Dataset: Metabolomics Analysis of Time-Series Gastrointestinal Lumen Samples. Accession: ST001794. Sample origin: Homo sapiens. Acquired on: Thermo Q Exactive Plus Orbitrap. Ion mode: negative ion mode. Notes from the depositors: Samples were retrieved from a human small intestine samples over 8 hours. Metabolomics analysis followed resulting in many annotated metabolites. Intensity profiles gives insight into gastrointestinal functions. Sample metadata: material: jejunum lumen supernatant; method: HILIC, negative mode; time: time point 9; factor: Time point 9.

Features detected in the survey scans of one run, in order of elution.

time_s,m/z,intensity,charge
453,156.0924,1.1e5,-
453,133.0491,1.4e5,-
453,100.9320,4.3e5,-
454,273.0375,3.4e5,1
454,160.0601,1.9e5,1
454,156.0512,1.3e5,-
454,234.0690,1.1e5,-
454,116.0238,1.1e5,-
454,419.0950,9.0e4,1
454,237.0605,8.7e4,1
454,201.0393,7.7e4,1
454,89.0228,6.0e5,-
454,116.9269,3.9e5,-
454,61.9868,2.3e5,-
454,102.9552,2.1e5,-
454,87.0072,1.4e5,1
454,144.9219,1.3e5,-
454,215.0549,1.0e5,1
454,265.1186,7.9e4,1
454,235.1078,4.1e5,1
455,115.9191,2.7e5,-
455,89.0228,5.7e5,-
455,102.9552,2.0e5,-
456,156.0512,1.3e5,-
456,96.0188,9.2e4,-
456,100.9320,3.9e5,-
456,98.9704,1.5e5,-
456,87.0072,1.3e5,-
456,132.8663,2.9e5,-
457,323.1005,1.5e5,1
457,100.9320,3.4e5,-
457,116.9269,3.1e5,-
457,115.9191,2.8e5,-
457,133.0491,1.5e5,-
458,116.0238,9.7e4,-
458,115.9191,2.6e5,-
458,102.9552,2.0e5,-
458,116.9270,3.4e5,-
458,156.0512,1.5e5,-
458,187.0711,8.7e4,-
458,91.0021,6.0e5,-
458,100.9320,3.9e5,-
458,349.0159,3.1e5,1
458,370.9977,1.1e5,1
458,116.0238,1.1e5,-
459,96.0188,1.0e5,-
460,335.0641,1.3e5,1
460,132.8663,2.6e5,-
460,232.9237,1.4e5,-
460,116.0238,9.6e4,-
461,217.0287,2.4e5,1
461,179.0547,1.7e5,1
461,96.0188,1.2e5,1
461,87.0072,1.4e5,-
462,133.0491,2.0e5,1
462,265.1186,1.0e5,1
462,115.9191,2.7e5,-
462,291.0412,2.5e5,1
462,359.0285,1.4e5,1
462,337.0467,1.3e5,1
462,221.0655,7.7e4,1
462,98.9704,1.7e5,-
463,89.0228,6.0e5,-
463,100.9320,3.6e5,-
463,258.0741,4.1e5,1
463,222.0971,2.2e5,1
464,131.0334,3.1e5,1
464,132.8663,2.2e5,-
465,115.9191,2.7e5,-
465,102.9552,2.0e5,-
465,174.9530,8.0e4,-
465,218.9623,1.9e5,-
466,156.0512,3.8e5,1
466,192.0280,2.3e5,-
466,175.0234,1.6e5,1
466,201.1232,2.0e5,1
466,75.0072,3.3e5,-
466,96.0188,2.5e5,1
466,87.0072,1.3e5,-
466,248.0531,1.2e5,-
467,114.9882,7.9e4,-
468,113.9873,3.3e5,-
468,116.0238,1.2e5,-
468,91.0021,6.0e5,-
468,100.9320,3.1e5,-
469,112.9615,2.9e5,-
469,113.0066,2.2e5,-
469,87.0072,1.3e5,-
469,100.9320,2.9e5,-
470,102.9552,1.4e5,-
471,84.9891,1.5e5,-
471,89.0230,4.3e5,-
471,588.8961,4.0e5,1
471,132.9218,1.4e5,-
471,112.6536,8.8e4,-
472,181.9750,1.2e5,-
472,89.0228,5.0e5,-
472,656.8837,2.5e5,-
472,187.1074,2.5e5,-
472,244.1293,1.3e5,-
472,255.0958,1.0e5,-
472,453.9248,9.4e4,1
472,100.9320,3.7e5,-
473,124.1203,3.0e5,-
473,75.0072,2.5e5,-
473,231.1340,1.2e5,1
473,116.0700,1.5e5,-
473,792.8585,1.1e5,-
474,326.0870,2.2e5,1
474,724.8712,1.7e5,1
474,133.0651,1.1e5,-
474,89.0228,5.3e5,-
474,217.1182,2.3e5,1
475,323.0972,7.6e4,-
475,113.9874,5.5e5,-
475,114.9883,2.6e5,-
475,101.0228,7.8e4,-
475,180.0652,9.9e4,-
476,192.1080,1.1e5,-
476,299.0974,1.1e5,1
476,156.0511,1.1e5,1
476,116.0701,1.5e5,-
477,75.0072,1.7e5,1
477,96.0187,7.9e4,-
477,112.9610,9.6e4,-
478,257.0770,2.9e5,1
478,124.1203,4.0e5,-
478,177.0179,8.6e4,1
479,259.1291,4.9e5,1
479,89.0228,4.5e5,1
479,260.0226,1.4e5,1
479,100.9320,4.3e5,-
479,455.1394,3.0e5,1
479,101.0228,1.0e5,-
479,501.1449,9.6e4,1
480,89.0228,5.4e5,1
480,115.9191,2.7e5,-
480,87.0072,2.1e5,1
480,332.1817,1.8e5,1
480,293.1135,2.4e5,1
480,75.0072,1.6e5,-
480,251.1028,1.5e5,1
480,371.1183,8.3e4,1
480,133.0491,3.0e5,-
480,87.0072,2.0e5,-
480,229.0474,1.8e5,1
480,215.0316,1.1e5,-
480,131.0334,8.6e4,-
481,172.9565,2.5e5,-
481,116.9269,2.3e5,-
481,119.0334,8.6e4,-
481,285.1060,1.8e5,1
481,575.3033,8.7e4,1
482,132.8663,2.0e5,-
482,173.0441,5.9e5,1
482,318.1660,2.9e5,1
482,288.1556,2.6e5,1
482,233.0764,2.4e5,1
482,285.0542,1.6e5,1
482,241.0320,1.5e5,1
482,215.0550,1.1e5,1
482,243.0613,4.4e5,1
482,245.1133,3.3e5,1
482,116.9270,2.6e5,-
482,550.2506,1.2e5,1
482,205.0641,1.1e5,1
483,259.1291,5.3e5,1
483,215.0662,3.8e5,1
483,185.0918,2.0e5,-
483,427.2184,1.2e5,1
483,316.1504,8.8e4,1
483,242.0772,1.5e5,1
483,75.0072,1.4e5,-
483,292.1295,1.1e5,1
483,65.0130,8.6e4,-
484,102.9552,1.1e5,-
484,345.1769,7.5e4,1
485,347.1351,1.1e5,1
485,61.9868,1.1e5,-
485,132.8663,2.5e5,-
485,241.0796,1.7e5,-
485,173.0078,1.1e5,-
486,190.9271,8.9e4,-
486,275.0699,2.5e5,1
486,61.9868,1.1e5,-
486,281.1134,9.1e4,1
486,393.1769,8.0e4,1
486,100.9320,3.2e5,-
486,116.9270,2.7e5,-
486,446.2243,1.4e5,1
487,171.0397,1.0e5,-
487,258.1450,2.0e5,1
488,259.1291,2.2e5,1
488,324.0803,1.4e5,1
488,301.1508,1.3e5,1
488,208.9335,1.0e5,-
488,102.9552,9.6e4,-
489,115.9193,2.0e5,-
490,89.0229,4.3e5,-
490,100.9320,3.3e5,-
490,281.0771,8.3e4,1
490,403.2186,3.9e5,1
490,237.0871,1.9e5,1
490,263.1063,1.9e5,1
490,285.1060,1.3e5,1
490,144.0287,9.8e4,-
491,278.1138,1.6e5,1
491,288.0352,9.2e4,1
491,261.0279,8.7e4,-
492,227.1027,3.6e5,-
492,130.0858,8.8e4,-
492,130.0606,4.9e5,1
492,133.0795,3.5e5,1
492,286.1316,1.2e5,-
492,350.1348,1.1e5,1
492,140.9845,9.6e4,-
492,283.1125,8.6e4,-
492,198.0484,4.3e5,-
492,201.0672,2.5e5,1
492,436.1822,1.1e5,1
493,89.0229,5.2e5,-
493,276.1014,3.4e5,1
493,463.2662,2.1e5,1
493,311.0975,2.0e5,1
493,656.3614,1.9e5,1
493,177.0391,1.5e5,-
493,314.0985,8.9e4,-
493,92.0639,5.5e5,-
493,100.9320,4.7e5,-
493,185.0918,3.2e5,1
493,487.2508,2.9e5,1
493,387.1133,2.9e5,1
493,367.1023,2.9e5,-
493,352.1028,2.4e5,1
493,173.0917,2.4e5,1
493,278.9983,2.2e5,1
493,87.0072,2.1e5,-
493,341.1078,2.0e5,1
493,219.0499,1.9e5,-
493,140.9845,1.9e5,-
493,277.9918,1.8e5,-
493,165.0390,1.7e5,-
493,119.0334,1.7e5,-
493,133.0127,1.7e5,-
493,430.2293,1.5e5,1
493,129.0178,1.5e5,-
493,173.0441,1.4e5,-
493,347.0740,1.4e5,-
493,221.0656,1.4e5,-
493,368.0962,1.4e5,1
493,263.0764,1.3e5,1
493,233.9289,1.3e5,-
493,94.9790,1.1e5,-
493,131.0334,1.1e5,-
493,357.1029,1.0e5,-
493,274.9731,9.1e4,-
493,154.9971,7.8e4,-
493,315.1664,7.8e4,-
493,88.2714,7.5e4,-
493,116.9269,6.0e5,-
493,147.0284,5.1e5,1
493,318.1085,3.1e5,1
493,285.0542,2.5e5,1
493,61.9868,2.4e5,-
493,216.0175,1.7e5,-
493,75.0072,1.7e5,-
493,271.0904,1.4e5,-
493,313.1132,1.2e5,-
493,220.0452,1.1e5,-
493,330.1660,9.2e4,-
493,157.9298,9.1e4,-
493,545.2186,8.9e4,-
493,204.0998,8.3e4,-
493,286.1400,7.8e4,-
493,135.0283,7.4e4,-
494,116.9270,5.5e5,-
494,196.0715,2.1e5,-
494,132.8663,2.0e5,-
494,248.9595,1.4e5,-
494,245.0770,1.0e5,-
494,116.0701,7.8e4,-
494,504.2662,1.6e5,1
494,338.1347,1.2e5,1
494,65.0130,1.1e5,-
494,361.0897,7.7e4,-
495,207.0498,2.4e5,1
495,298.1011,1.8e5,1
495,266.0905,1.6e5,-
495,290.0873,1.4e5,1
495,349.0897,3.4e5,1
495,237.0870,1.7e5,1
495,115.9191,1.4e5,-
495,262.0859,1.3e5,-
496,514.2503,1.1e5,1
496,267.1455,5.7e5,1
496,316.1504,1.9e5,1
496,634.2830,1.9e5,1
496,335.0832,7.8e4,-
497,267.0954,1.9e5,1
497,365.1456,9.6e4,-
497,330.1661,7.5e4,-
497,279.0978,5.4e5,1
497,618.3093,3.6e5,1
497,297.0818,2.3e5,1
497,261.0873,1.2e5,1
498,318.1660,4.9e5,1
498,242.0773,3.4e5,1
498,301.0797,7.5e4,-
498,379.1612,1.6e5,1
498,308.1243,1.4e5,1
498,450.1981,8.0e4,-
499,110.9837,4.8e5,1
499,115.9191,1.6e5,-
499,61.9868,1.1e5,-
499,275.0532,2.7e5,1
499,100.9320,2.7e5,-
499,277.0853,1.2e5,1
500,116.9271,3.0e5,-
500,178.9713,1.8e5,-
500,78.9575,5.4e5,-
500,132.8663,2.5e5,-
500,116.0450,7.9e4,-
501,304.1504,5.7e5,1
501,127.0497,2.0e5,-
501,235.0748,1.7e5,1
501,316.1503,1.7e5,1
501,89.0228,3.7e5,-
501,289.0670,1.6e5,1
501,237.0606,8.1e4,-
501,244.1293,4.9e5,1
501,465.0790,1.7e5,1
502,360.1766,2.9e5,1
502,215.1025,1.5e5,1
502,339.0921,7.4e4,-
502,116.9271,2.7e5,-
503,132.8663,2.6e5,-
503,186.0370,4.1e5,1
503,176.0082,1.2e5,-
503,380.1452,1.1e5,1
503,304.0331,1.1e5,-
503,320.0643,1.0e5,-
503,94.9792,8.6e4,-
503,347.0740,8.3e4,-
504,163.0597,4.0e5,1
504,258.9781,3.9e5,-
504,259.0902,3.8e5,1
504,138.9691,3.4e5,-
504,74.0232,3.0e5,-
504,373.1717,2.4e5,1
504,345.1769,2.0e5,1
504,267.1454,2.0e5,1
504,188.9403,1.6e5,-
504,75.0294,1.6e5,-
504,387.1874,1.2e5,1
504,143.9505,1.2e5,-
504,252.0246,1.0e5,-
504,338.1347,8.8e4,1
504,171.0760,8.7e4,-
504,136.8616,8.3e4,-
504,232.9304,5.0e5,1
504,264.1217,4.4e5,1
504,122.0745,3.0e5,1
504,229.9362,2.5e5,-
504,346.1609,1.9e5,1
504,249.0607,1.7e5,1
504,460.1660,1.6e5,1
504,539.1369,1.5e5,1
504,269.1531,1.4e5,-
504,308.1243,1.2e5,-
504,465.1972,8.7e4,1
504,185.9461,8.2e4,-
505,264.0095,2.5e5,1
505,259.0121,7.6e4,-
505,182.0557,9.7e4,-
505,490.2507,7.7e4,1
505,191.0684,2.6e5,1
505,402.1980,1.4e5,1
505,388.1714,9.0e4,-
505,146.9371,8.9e4,-
506,474.2190,1.7e5,1
506,274.1401,1.6e5,1
507,367.1378,2.5e5,1
507,486.2557,1.6e5,-
507,421.1732,8.1e4,1
507,193.0341,2.3e5,1
507,260.1243,2.6e5,1
508,309.1083,2.6e5,1
508,132.8663,2.3e5,-
508,302.1348,1.9e5,1
508,227.0638,7.8e4,-
508,295.0925,3.6e5,-
508,294.1087,1.5e5,1
508,388.1825,1.2e5,1
508,230.1136,1.1e5,1
509,133.0491,1.5e5,-
509,110.9837,1.3e5,-
509,467.2607,1.0e5,1
509,545.2185,1.0e5,1
509,190.9271,8.9e4,-
510,379.1000,1.0e5,1
